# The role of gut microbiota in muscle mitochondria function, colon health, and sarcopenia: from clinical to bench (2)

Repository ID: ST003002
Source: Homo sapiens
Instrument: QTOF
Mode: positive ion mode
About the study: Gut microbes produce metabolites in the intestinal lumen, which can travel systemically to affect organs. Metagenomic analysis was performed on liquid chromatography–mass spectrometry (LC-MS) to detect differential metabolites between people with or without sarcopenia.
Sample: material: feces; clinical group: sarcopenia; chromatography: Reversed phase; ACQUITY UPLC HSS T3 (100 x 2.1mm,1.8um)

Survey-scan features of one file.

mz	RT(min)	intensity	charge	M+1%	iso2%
441.335	10.93	3.9e2	-	-	-
548.300	10.94	8.6e2	-	-	-
998.284	10.96	2.5e2	-	-	-
637.303	10.98	5.4e2	-	-	-
457.346	10.98	3.1e2	-	-	-
654.331	10.99	9.9e2	1	34	-
659.286	10.99	4.2e2	-	-	-
281.247	11.00	3.3e2	-	-	-
461.361	11.01	8.5e2	1	38	-
444.352	11.01	3.7e2	-	-	-
413.341	11.02	4.2e2	-	-	-
501.354	11.03	6.1e2	-	-	-
425.341	11.04	5.3e2	-	-	-
599.406	11.04	4.9e2	-	-	-
435.288	11.04	3.5e2	-	-	-
469.328	11.06	4.0e2	-	-	-
571.460	11.06	2.4e2	-	-	-
429.333	11.06	4.6e2	-	-	-
279.232	11.07	3.5e2	-	-	-
673.532	11.07	3.4e2	-	-	-
448.284	11.08	3.0e2	-	-	-
694.140	11.08	2.3e2	-	-	-
598.400	11.09	5.9e2	-	-	-
158.964	11.09	3.7e2	-	-	-
295.227	11.09	3.4e2	-	-	-
441.335	11.11	2.9e2	-	-	-
628.498	11.12	1.1e3	-	-	-
1000.284	11.12	3.1e2	-	-	-
369.297	11.13	9.9e2	-	-	-
716.550	11.14	3.7e2	-	-	-
427.356	11.14	3.3e2	-	-	-
672.524	11.15	7.9e2	-	-	-
999.285	11.15	4.4e2	-	-	-
181.122	11.15	4.3e2	-	-	-
349.273	11.15	3.6e2	-	-	-
541.450	11.15	7.4e2	-	-	-
571.460	11.15	3.1e2	-	-	-
529.889	11.15	3.0e2	-	-	-
629.501	11.19	4.7e2	-	-	-
589.428	11.19	4.1e2	-	-	-
